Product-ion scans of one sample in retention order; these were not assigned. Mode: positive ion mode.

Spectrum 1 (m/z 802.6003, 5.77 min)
mzs = [219.174, 220.177, 729.463, 785.524];
intensities = [100, 48, 3, 26];

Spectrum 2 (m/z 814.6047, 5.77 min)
mzs = [184.073, 756.551, 814.601];
intensities = [12, 100, 12];

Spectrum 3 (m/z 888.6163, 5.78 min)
mzs = [184.074, 830.562, 888.615];
intensities = [10, 100, 15];

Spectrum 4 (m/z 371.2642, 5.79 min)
mzs = [86.094, 118.922, 162.947, 184.078, 240.031, 264.271, 285.009, 294.208, 362.257, 371.262];
intensities = [3, 7, 21, 6, 4, 18, 1, 1, 34, 100];

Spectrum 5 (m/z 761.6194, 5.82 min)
mzs = [184.073, 703.571, 761.615];
intensities = [29, 100, 11];

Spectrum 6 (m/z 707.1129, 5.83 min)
mzs = [125.001, 184.074, 185.076, 186.078, 187.081, 688.574];
intensities = [5, 100, 47, 37, 5, 4];

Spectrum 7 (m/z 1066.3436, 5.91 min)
mzs = [184.073, 542.490, 666.480, 667.489, 703.570, 704.576, 725.555, 726.557, 782.554, 806.589, 1066.343];
intensities = [25, 7, 17, 6, 100, 41, 74, 34, 5, 4, 98];

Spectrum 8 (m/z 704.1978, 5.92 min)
mzs = [125.000, 184.073];
intensities = [4, 100];

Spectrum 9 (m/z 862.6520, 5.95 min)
mzs = [264.268, 282.278, 502.496, 520.505, 538.518, 682.560, 744.547, 802.548, 844.611];
intensities = [29, 4, 14, 99, 13, 6, 3, 3, 100];

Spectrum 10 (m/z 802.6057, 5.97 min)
mzs = [184.073, 219.173, 619.468, 743.455, 744.547];
intensities = [17, 4, 5, 5, 100];

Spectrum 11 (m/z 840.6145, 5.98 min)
mzs = [184.073, 782.564, 840.610];
intensities = [15, 100, 23];

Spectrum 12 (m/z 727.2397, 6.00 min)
mzs = [184.073, 543.475, 585.477];
intensities = [35, 100, 21];

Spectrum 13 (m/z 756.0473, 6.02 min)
mzs = [146.987, 184.074, 528.509, 546.531, 550.491, 572.469, 696.458, 756.047];
intensities = [4, 76, 9, 9, 8, 23, 18, 100];

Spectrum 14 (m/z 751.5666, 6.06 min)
mzs = [184.072, 478.329, 504.348, 549.493, 568.503, 692.497, 732.566, 749.149, 751.565];
intensities = [4, 1, 2, 1, 18, 26, 1, 1, 100];

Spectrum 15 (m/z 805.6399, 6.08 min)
mzs = [184.073, 622.490, 746.473, 787.601];
intensities = [100, 6, 8, 3];

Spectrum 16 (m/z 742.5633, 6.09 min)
mzs = [184.073, 185.074, 599.518, 600.510, 601.502, 733.555, 742.566];
intensities = [31, 4, 1, 4, 13, 3, 100];

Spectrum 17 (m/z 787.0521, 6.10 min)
mzs = [184.074, 185.073, 186.079, 478.325, 546.546, 550.318, 623.500, 658.955, 708.490, 727.466, 727.488, 787.051];
intensities = [34, 7, 8, 7, 8, 3, 8, 1, 3, 5, 1, 100];

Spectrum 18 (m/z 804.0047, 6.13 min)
mzs = [184.073, 185.075, 413.266, 603.533, 782.563, 783.569, 784.582];
intensities = [55, 6, 8, 5, 100, 76, 9];

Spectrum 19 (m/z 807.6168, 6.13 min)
mzs = [125.000, 184.073, 185.076, 804.973];
intensities = [7, 100, 38, 16];

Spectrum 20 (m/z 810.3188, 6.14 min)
mzs = [86.097, 124.999, 184.073, 185.075, 186.077, 796.597, 806.565, 807.564, 808.556];
intensities = [3, 6, 100, 23, 10, 3, 12, 38, 4];

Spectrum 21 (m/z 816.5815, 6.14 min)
mzs = [184.073, 185.077, 758.566, 806.563, 807.568, 808.568, 809.573, 816.579];
intensities = [42, 4, 10, 61, 96, 100, 38, 54];

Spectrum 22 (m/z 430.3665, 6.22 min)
mzs = [136.073, 150.094, 161.063, 164.070, 166.091, 178.088, 206.128, 402.334, 413.343, 430.365];
intensities = [4, 2, 3, 39, 14, 2, 1, 1, 3, 100];

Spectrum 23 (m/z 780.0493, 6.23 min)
mzs = [184.072, 185.076, 758.562, 759.567, 760.568];
intensities = [57, 5, 98, 100, 17];

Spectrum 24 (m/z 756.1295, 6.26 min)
mzs = [124.998, 184.073, 737.569];
intensities = [8, 100, 4];

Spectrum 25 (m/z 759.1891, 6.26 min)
mzs = [86.098, 125.000, 184.073, 184.962, 496.336, 756.129];
intensities = [5, 10, 100, 4, 3, 6];

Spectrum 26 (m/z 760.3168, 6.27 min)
mzs = [124.999, 184.073, 185.076];
intensities = [5, 100, 20];

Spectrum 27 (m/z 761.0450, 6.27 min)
mzs = [125.000, 184.073, 185.076, 186.077, 758.131];
intensities = [5, 100, 36, 15, 3];

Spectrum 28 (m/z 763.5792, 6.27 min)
mzs = [125.001, 184.073, 185.076, 186.078, 187.079, 763.579];
intensities = [1, 11, 7, 8, 3, 100];

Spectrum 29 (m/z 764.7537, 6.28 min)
mzs = [579.531, 623.500];
intensities = [28, 100];

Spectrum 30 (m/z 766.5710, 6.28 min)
mzs = [184.073, 579.543, 580.535, 581.537, 623.497, 624.505, 625.507, 758.564, 766.564];
intensities = [22, 2, 2, 10, 5, 7, 48, 32, 100];

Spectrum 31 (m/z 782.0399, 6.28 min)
mzs = [184.073, 598.480, 722.480, 760.569];
intensities = [100, 5, 5, 4];

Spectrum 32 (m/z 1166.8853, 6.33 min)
mzs = [184.073, 758.564, 759.566, 782.562, 783.567, 784.575, 785.583];
intensities = [8, 100, 43, 43, 21, 12, 3];

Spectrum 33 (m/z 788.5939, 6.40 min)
mzs = [124.998, 184.073, 185.075, 186.078, 187.083, 522.350, 603.530, 758.561, 773.592, 774.587, 774.609, 784.573, 785.606, 786.069, 786.585, 788.593];
intensities = [1, 17, 6, 5, 1, 1, 2, 2, 1, 1, 1, 8, 1, 1, 1, 100];

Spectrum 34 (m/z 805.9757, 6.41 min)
mzs = [184.073, 185.077, 784.582, 785.585, 786.590];
intensities = [50, 4, 100, 97, 4];

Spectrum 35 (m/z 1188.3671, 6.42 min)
mzs = [184.073, 772.573, 784.576, 785.581, 786.590, 806.563, 807.570, 808.582, 1188.351];
intensities = [6, 6, 100, 17, 6, 11, 12, 39, 12];

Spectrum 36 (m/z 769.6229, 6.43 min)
mzs = [184.073, 579.530, 580.534, 752.544];
intensities = [6, 13, 100, 7];

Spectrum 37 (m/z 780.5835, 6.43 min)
mzs = [184.072, 597.475, 721.481, 758.563, 759.569, 780.574];
intensities = [47, 3, 4, 100, 36, 58];

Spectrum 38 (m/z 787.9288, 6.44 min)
mzs = [125.000, 184.073, 185.076, 186.077, 187.081, 772.580, 773.579, 784.581, 785.059, 785.583];
intensities = [3, 100, 43, 32, 4, 8, 10, 10, 6, 10];

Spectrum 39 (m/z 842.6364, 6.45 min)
mzs = [184.072, 784.576, 842.629];
intensities = [16, 100, 23];

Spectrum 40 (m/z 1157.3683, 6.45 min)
mzs = [184.073, 732.613, 746.560, 758.553, 758.582, 772.556, 772.582, 784.584, 785.584, 1157.368];
intensities = [7, 3, 33, 9, 6, 5, 14, 100, 13, 3];

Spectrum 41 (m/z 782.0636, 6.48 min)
mzs = [184.072, 185.074, 722.475, 753.586, 758.184, 758.559, 759.561, 760.571, 761.575, 772.579, 773.583, 778.603];
intensities = [100, 5, 4, 3, 5, 12, 22, 23, 10, 9, 13, 5];

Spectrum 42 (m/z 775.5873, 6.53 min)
mzs = [125.000, 184.072, 185.076, 186.076, 634.516, 766.564, 767.577, 773.116, 775.588];
intensities = [1, 16, 5, 3, 1, 3, 2, 1, 100];

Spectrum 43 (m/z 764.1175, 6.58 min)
mzs = [125.002, 184.071, 185.076, 186.076, 579.527, 623.506, 705.486, 731.617, 734.551, 734.567, 735.572, 736.564, 737.584, 742.570, 743.578, 744.599, 753.577, 754.587, 754.641, 757.549, 758.579, 761.136];
intensities = [5, 100, 30, 18, 23, 6, 11, 10, 10, 9, 26, 22, 8, 73, 10, 5, 6, 8, 5, 6, 9, 5];

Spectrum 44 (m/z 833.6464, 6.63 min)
mzs = [184.073, 650.515, 745.604, 746.579, 760.584, 774.510, 810.603, 833.645];
intensities = [36, 3, 1, 2, 3, 7, 2, 100];

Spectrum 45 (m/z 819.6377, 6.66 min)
mzs = [184.072, 185.076, 760.579, 761.582, 810.596, 811.602];
intensities = [100, 13, 15, 84, 13, 7];

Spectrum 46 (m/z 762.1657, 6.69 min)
mzs = [86.098, 125.000, 184.072, 185.075, 759.134];
intensities = [3, 6, 100, 27, 5];

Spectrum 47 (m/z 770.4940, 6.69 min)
mzs = [184.073, 185.075, 760.580, 761.583, 762.587];
intensities = [41, 5, 62, 100, 59];

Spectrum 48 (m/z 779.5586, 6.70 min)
mzs = [184.072, 363.181, 478.326, 478.354, 504.345, 577.526, 577.549, 651.434, 739.461, 760.579, 760.620, 761.566, 761.597, 762.581, 762.634, 779.557];
intensities = [9, 1, 10, 2, 18, 3, 1, 6, 4, 18, 1, 6, 7, 11, 1, 100];

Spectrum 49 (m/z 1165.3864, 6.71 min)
mzs = [184.072, 760.578, 761.586, 768.588, 810.594];
intensities = [8, 100, 10, 3, 49];

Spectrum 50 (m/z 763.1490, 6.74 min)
mzs = [124.999, 184.073, 185.076, 186.077, 760.138];
intensities = [4, 100, 29, 12, 3];

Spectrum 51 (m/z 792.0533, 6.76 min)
mzs = [124.996, 184.072, 185.079, 186.076, 478.316, 606.549, 629.592, 650.531, 651.533, 732.489, 732.539, 733.576, 733.612, 760.581, 761.584, 762.569, 780.597, 786.581, 787.588, 787.618, 788.604, 792.049];
intensities = [6, 100, 11, 13, 10, 55, 13, 14, 5, 13, 6, 8, 20, 29, 23, 10, 9, 11, 9, 4, 11, 39];

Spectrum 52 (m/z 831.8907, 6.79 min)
mzs = [184.074, 185.079, 810.598, 811.599];
intensities = [50, 3, 94, 100];

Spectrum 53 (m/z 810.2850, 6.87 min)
mzs = [184.073, 807.993];
intensities = [100, 4];

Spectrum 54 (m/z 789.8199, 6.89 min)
mzs = [184.073, 185.076, 186.077, 187.079, 787.066];
intensities = [100, 46, 33, 4, 6];

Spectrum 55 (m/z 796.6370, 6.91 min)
mzs = [184.073, 185.075, 786.595, 787.599, 788.602, 789.606];
intensities = [74, 6, 54, 100, 73, 16];

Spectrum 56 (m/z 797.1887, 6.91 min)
mzs = [184.073, 185.075, 786.593, 787.600, 788.603, 789.607, 790.606];
intensities = [100, 7, 23, 63, 70, 40, 9];

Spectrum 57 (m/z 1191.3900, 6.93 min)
mzs = [184.072, 774.599, 775.600, 786.594, 787.599, 788.603, 808.580, 809.577, 810.593, 1191.379];
intensities = [7, 6, 5, 100, 18, 3, 7, 6, 44, 10];

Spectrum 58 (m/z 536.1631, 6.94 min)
mzs = [73.050, 147.064, 149.044, 221.084, 223.063, 265.015, 281.050, 299.062, 326.966, 341.019, 344.974, 415.036, 503.103, 519.136, 536.167];
intensities = [3, 10, 10, 9, 4, 6, 100, 25, 29, 15, 3, 33, 45, 26, 98];

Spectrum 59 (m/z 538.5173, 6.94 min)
mzs = [147.066, 149.045, 221.084, 264.268, 267.015, 281.050, 282.051, 283.049, 299.064, 300.061, 301.059, 326.966, 327.964, 328.963, 341.016, 343.017, 415.036, 416.036, 417.033, 505.104, 520.505, 521.135];
intensities = [14, 10, 9, 9, 7, 77, 42, 100, 17, 7, 20, 12, 8, 25, 6, 17, 6, 8, 51, 83, 10, 62];

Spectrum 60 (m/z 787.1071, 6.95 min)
mzs = [86.098, 125.000, 184.073, 784.068];
intensities = [3, 7, 100, 5];

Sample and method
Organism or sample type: Homo sapiens
Sample: clinical group: metabolic syndrome; time: visit 1; material: plasma
Dataset: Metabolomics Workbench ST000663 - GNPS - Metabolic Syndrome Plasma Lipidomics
